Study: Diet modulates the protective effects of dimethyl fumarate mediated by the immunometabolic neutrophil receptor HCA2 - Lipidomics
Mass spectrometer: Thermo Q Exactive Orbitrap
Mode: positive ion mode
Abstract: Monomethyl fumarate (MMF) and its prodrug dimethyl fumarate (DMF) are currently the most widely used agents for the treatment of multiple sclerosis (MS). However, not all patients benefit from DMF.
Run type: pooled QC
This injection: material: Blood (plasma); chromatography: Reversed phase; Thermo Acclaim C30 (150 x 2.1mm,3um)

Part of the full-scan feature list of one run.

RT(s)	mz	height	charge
603	718.5748	3.1e6	1
603	1223.8939	1.2e6	-
603	687.4944	4.3e5	-
603	256.2993	3.6e5	-
603	615.5336	3.3e5	-
603	682.5369	2.8e5	-
603	670.4095	2.7e5	-
603	389.9727	1.3e5	-
606	886.6312	4.9e5	1
606	852.5224	4.1e5	-
609	862.5545	2.8e6	-
609	764.5579	1.5e6	1
609	858.5592	1.4e6	1
609	561.4490	7.2e5	-
609	930.5434	6.6e5	-
609	1540.1697	6.2e5	-
609	740.5574	5.5e5	1
609	879.5420	4.0e5	-
609	825.5757	4.0e5	-
609	998.5284	3.9e5	-
609	773.5146	3.2e5	-
609	1066.5173	2.2e5	-
612	725.5322	1.3e6	-
612	884.5759	1.1e6	1
612	1553.1719	7.0e5	-
612	1078.5170	6.1e5	-
612	933.5146	1.3e5	-
616	942.5398	1.5e6	1
616	577.5194	1.2e6	1
616	891.5434	1.2e6	1
616	1578.1812	9.5e5	1
616	1010.5293	8.0e5	1
616	785.5284	5.6e5	-
616	751.5456	5.6e5	-
616	864.5244	5.2e5	-
616	968.5593	4.9e5	1
616	865.5278	4.8e5	1
619	900.5698	2.5e6	1
619	882.5963	1.7e6	1
619	784.6616	1.5e6	1
619	822.5416	1.4e6	1
619	1606.1833	1.1e6	1
619	821.5839	8.4e5	-
619	810.5382	7.8e5	-
619	810.5213	5.2e5	1
619	1605.1945	5.1e5	-
619	869.6494	3.0e5	-
619	1204.3727	2.8e5	-
623	1641.1630	4.2e6	1
623	872.5560	3.5e6	1
623	1644.1923	2.7e6	1
623	992.5587	2.0e6	1
623	941.5590	1.5e6	-
623	653.5510	1.4e6	-
623	893.6490	1.0e6	-
623	1223.3628	9.2e5	2
623	1060.5444	9.2e5	-
623	911.5626	7.9e5	-
623	1602.1754	7.3e5	1
623	1615.1475	6.6e5	-
623	889.5745	6.6e5	-
623	572.4877	5.8e5	-
623	913.5782	3.7e5	-
623	917.5600	3.1e5	-
625	1590.1425	4.0e6	1
625	834.5188	3.5e6	1
625	824.5402	3.3e6	1
625	550.6280	2.6e6	-
625	1455.8741	1.2e6	-
625	833.6506	8.8e5	-
625	1258.3587	4.9e5	-
629	792.5880	5.0e6	1
629	820.6209	4.2e6	1
629	848.5382	3.0e6	1
629	826.5575	2.1e6	-
629	1661.1493	1.5e6	-
629	820.0771	1.0e6	-
629	1540.1280	7.6e5	-
629	1212.3705	6.3e5	-
629	841.5245	5.8e5	-
632	1608.1157	2.6e6	1
632	1199.3623	2.4e6	2
632	1566.1386	2.4e6	1
632	1149.3486	2.0e6	2
632	918.5410	1.8e6	-
632	1564.1343	1.6e6	-
632	867.5412	1.5e6	-
632	1554.1568	1.1e6	-
632	864.5677	1.0e6	-
632	1613.6444	1.0e6	-
632	1186.3573	9.2e5	-
632	1633.1223	7.8e5	-
632	1514.1853	7.8e5	-
636	1151.3628	4.8e6	2
636	1586.1342	4.6e6	1
636	1579.6496	2.6e6	2
636	1585.1231	1.9e6	-
636	1960.4444	1.9e6	-
636	760.4520	1.9e6	-
636	1586.6280	1.6e6	2
636	1990.4259	1.6e6	1
636	1571.6212	1.4e6	1
636	1528.1573	1.3e6	-
636	1678.1145	1.3e6	-
636	2347.7086	1.2e6	-
636	1993.9328	1.0e6	-
636	819.6330	7.2e5	-
639	1935.9418	4.8e6	1
639	1555.1487	4.2e6	2
639	1936.4440	4.1e6	-
639	1196.3498	3.4e6	2
639	783.0657	3.3e6	-
639	1576.1329	3.1e6	-
639	771.5732	2.7e6	2
639	1610.6329	2.5e6	1
639	1230.8437	2.4e6	-
639	2327.7333	2.2e6	-
639	1990.9182	1.7e6	-
639	1947.9399	1.7e6	1
639	723.4946	1.6e6	-
639	2369.7095	1.3e6	-
639	1541.1333	1.2e6	-
639	1198.3581	1.2e6	-
639	2003.9313	9.0e5	-
639	1600.1245	8.4e5	-
639	1264.3358	7.7e5	2
642	798.5412	4.4e6	1
642	1589.1443	2.3e6	2
642	1949.4489	1.7e6	-
642	1209.3544	1.5e6	2
642	1623.6384	1.2e6	-
642	1243.8496	1.1e6	-
642	1968.9277	9.3e5	-
646	1187.3644	4.6e6	2
646	1580.6587	3.8e6	1
646	783.6350	3.6e6	1
646	1200.3707	3.3e6	2
646	1636.1454	3.0e6	1
646	1581.1634	3.0e6	2
646	1602.1446	1.3e6	-
646	1562.1398	1.2e6	1
650	1212.3712	4.8e6	2
650	1606.1720	4.6e6	2
650	2402.7554	4.1e6	1
650	2010.4619	3.2e6	2
650	1997.9556	3.0e6	1
650	1998.4546	3.0e6	-
650	1613.1471	2.8e6	-
650	1605.1718	2.8e6	-
650	819.5834	2.7e6	1
650	1660.1489	2.5e6	-
650	1592.6614	2.4e6	-
650	1634.1284	1.9e6	1
650	2044.9606	1.8e6	1
650	2401.7521	1.7e6	-
650	2045.4600	1.5e6	-
650	1658.1401	1.3e6	-
650	1649.1474	1.2e6	1
650	1604.1658	8.9e5	-
650	2028.9474	8.6e5	-
650	1622.6465	7.5e5	-
653	1630.6765	4.9e6	2
653	2035.4681	4.5e6	2
653	2451.7649	4.0e6	1
653	2082.4681	3.7e6	-
653	2081.9661	3.5e6	-
653	1225.3771	3.1e6	2
653	821.5884	3.0e6	2
653	757.6250	2.7e6	1
653	2037.9837	2.3e6	-
653	815.6147	2.2e6	-
653	2070.9594	1.8e6	-
653	1664.6727	1.7e6	1
653	1651.1586	1.6e6	2
653	1685.6654	1.5e6	2
653	2090.9563	1.5e6	-
653	1673.6618	1.4e6	2
653	2076.9443	1.3e6	-
653	1246.3620	1.1e6	2
653	1228.3930	9.3e5	-
653	1729.1523	6.6e5	-
656	820.6190	4.4e6	1
656	1676.6692	4.2e6	2
656	1271.3745	3.5e6	2
656	833.0811	3.0e6	1
656	1305.3691	1.9e6	-
656	1685.1576	1.9e6	1
656	1710.6577	1.8e6	-
656	1668.1825	1.6e6	1
656	1647.6569	1.6e6	1
656	1666.1594	1.6e6	-
656	1672.1603	1.3e6	1
656	2460.7463	9.9e5	1
659	848.5541	4.6e6	1
659	858.5988	3.0e6	-
659	1682.1575	1.3e6	-
659	890.5421	1.3e6	-
662	809.6521	4.5e6	-
662	1699.1666	3.0e6	-
662	796.6167	2.2e6	-
665	1675.1656	3.7e6	1
665	2012.9818	3.5e6	-
665	1247.8741	2.1e6	2
665	1688.1699	1.7e6	-
665	1697.1552	1.7e6	1
665	1640.1638	1.7e6	2
665	810.0911	1.6e6	-
665	748.5871	1.2e6	-
665	1657.6551	1.2e6	-
665	1654.1596	8.4e5	-
668	2033.9652	3.1e6	1
668	2403.7634	2.2e6	1
668	2391.7652	2.1e6	2
668	1188.3735	1.4e6	-
668	2029.4568	1.1e6	2
668	2407.7799	1.1e6	-
672	1965.9961	5.0e6	-
672	2383.7747	3.7e6	1
672	2357.7913	3.6e6	1
672	1857.0468	3.0e6	-
672	2368.7786	2.9e6	1
672	2414.2708	2.1e6	2
672	2423.7615	2.0e6	1
672	1572.9836	1.9e6	-
672	1611.1556	1.6e6	-
672	1634.1567	1.6e6	-
672	1974.4667	1.6e6	1
672	1240.3495	1.5e6	1
672	2372.2808	1.4e6	-
672	1635.6670	1.4e6	1
672	1974.9690	1.3e6	2
672	2410.7561	1.0e6	1
672	1996.9674	7.1e5	-
672	2422.2671	6.5e5	2
675	786.7198	4.7e6	-
675	2020.9650	3.5e6	2
675	2448.7568	2.3e6	1
675	1638.1720	1.7e6	-
675	2016.4528	1.4e6	2
675	2055.4577	1.4e6	2
675	1979.4767	1.1e6	-
675	1243.8704	8.6e5	2
675	1282.3680	7.3e5	-
677	818.6026	4.3e6	1
677	1235.3753	4.1e6	2
677	797.5917	3.6e6	2
677	1628.1663	3.6e6	2
677	1662.6656	2.8e6	2
677	1665.1734	1.6e6	-
677	1230.8648	1.3e6	2
677	1582.1724	1.2e6	-
677	1623.6582	1.2e6	2
677	799.0942	1.1e6	2
677	1679.1497	8.8e5	-
677	537.5350	8.0e5	-
680	824.5562	4.2e6	1
680	809.0847	3.8e6	-
680	627.5338	3.4e6	1
680	1269.3637	1.6e6	2
680	1303.3594	1.2e6	2
680	1730.1487	1.2e6	1
680	1687.1667	6.8e5	-
680	1631.1582	6.6e5	-
683	605.5506	2.3e6	1
683	637.5540	1.5e6	-
683	890.5877	1.4e6	-
683	882.6037	8.5e5	-
683	749.5057	8.5e5	-
683	806.5682	7.3e5	-
683	821.5863	6.6e5	-
683	1468.8866	6.1e5	-
683	1175.5720	4.0e5	1
683	858.5577	3.8e5	-
686	944.5582	3.5e6	1
686	893.5601	2.0e6	1
686	866.5397	1.8e6	1
686	1012.5450	1.5e6	1
686	810.6589	1.3e6	-
686	900.5722	1.1e6	1
686	845.6504	1.0e6	-
686	1640.1224	8.6e5	1
686	624.2359	6.0e5	-
686	934.5310	4.8e5	-
686	1026.5629	4.5e5	-
688	827.5898	1.1e6	1
688	1080.5320	8.8e5	1
688	832.5471	7.8e5	1
688	831.6385	6.9e5	1
688	611.5414	6.4e5	-
688	850.5523	6.1e5	1
688	854.5322	5.7e5	-
688	780.5518	5.3e5	-
688	771.6429	4.1e5	-
688	840.5868	3.5e5	-
688	856.5795	3.1e5	-
688	844.6507	3.1e5	-
688	848.5522	2.0e5	-
688	338.3413	1.2e5	-
690	848.6167	3.3e6	1
690	870.5982	4.7e5	1
690	1500.9166	2.6e5	1
690	517.4621	2.6e5	-
690	567.4376	2.4e5	-
690	804.5506	2.0e5	-
690	639.4968	1.8e5	-
690	1095.5541	1.7e5	-
690	938.5859	1.6e5	-
693	1148.5231	4.4e5	-
693	1002.5185	2.9e5	-
693	1216.5071	2.6e5	-
693	1070.5089	2.4e5	-
693	1517.9424	2.3e5	-
693	1523.9028	1.6e5	-
695	745.6236	7.6e5	1
695	870.6604	4.4e5	-
695	1138.4927	1.3e5	-
695	346.0090	1.2e5	-
697	718.5750	2.6e6	1
697	748.5864	2.1e6	1
697	825.6194	1.7e6	-
697	835.6662	8.8e5	-
697	740.5559	4.9e5	1
697	1530.1477	3.6e5	1
697	886.5921	2.9e5	-
697	1553.1336	2.4e5	-
697	1574.1086	2.1e5	-
697	767.6083	1.9e5	-
697	665.5132	1.7e5	-
697	663.4979	1.5e5	-
699	603.5348	2.9e6	1
699	766.5371	1.4e6	1
699	788.5179	6.7e5	1
699	689.5131	5.0e5	1
699	856.5047	4.1e5	-
699	1442.8739	3.6e5	1
699	924.4941	3.0e5	-
699	857.6491	2.5e5	-
699	1029.5346	2.0e5	-
699	631.5649	1.7e5	-
699	915.5856	1.7e5	-
699	827.6281	1.4e5	-
700	862.6315	4.8e6	1
700	844.6183	1.2e6	1
700	884.6145	8.1e5	1
700	846.6358	6.4e5	1
700	752.5617	4.7e5	1
700	834.0939	4.2e5	-
700	1581.1662	3.6e5	-
700	1226.3875	3.1e5	2
700	684.5588	2.0e5	-
700	758.6046	1.7e5	-
703	744.5903	3.5e6	1
703	1644.1909	2.0e6	1
703	770.6066	1.9e6	1
703	874.5720	1.5e6	1
703	994.5735	1.5e6	1
703	943.5754	1.1e6	-
703	1062.5615	7.2e5	1
703	916.5567	7.0e5	1
703	1239.3946	6.1e5	2
703	766.5725	5.7e5	1
703	940.6020	5.4e5	1
703	1251.3937	5.3e5	2
703	859.0997	5.2e5	-
703	1633.2031	5.1e5	1
703	781.6443	4.7e5	-
703	792.5876	4.6e5	1
703	895.6652	4.4e5	1
703	1130.5489	4.2e5	1
703	1273.8927	3.5e5	2
703	1556.1631	3.4e5	-
703	984.5438	3.3e5	-
703	1668.1891	3.2e5	1
703	1008.5876	2.5e5	-
703	1464.8552	2.2e5	-
703	1225.5827	2.2e5	-
703	1198.5359	2.2e5	-
703	1646.7028	2.1e5	-
703	1052.5309	1.8e5	-
703	1630.2092	1.6e5	-
703	986.5472	1.5e5	-
705	1670.2070	4.4e6	1
705	1646.2044	3.7e6	1
705	796.5835	3.4e6	1
705	1694.2073	1.8e6	1
705	1620.1914	1.6e6	1
705	836.5328	1.4e6	1
705	1598.2098	1.2e6	1
705	1252.4019	1.1e6	2
705	847.0983	9.4e5	1
705	864.5712	7.9e5	1
705	1738.1943	7.2e5	1
705	812.5150	5.9e5	-
705	1608.1913	5.4e5	1
705	836.7230	5.3e5	-
705	1264.4022	4.9e5	2
705	1712.1757	4.4e5	1
705	1688.1759	4.2e5	1
705	1286.3946	4.1e5	2
705	837.6854	4.0e5	-
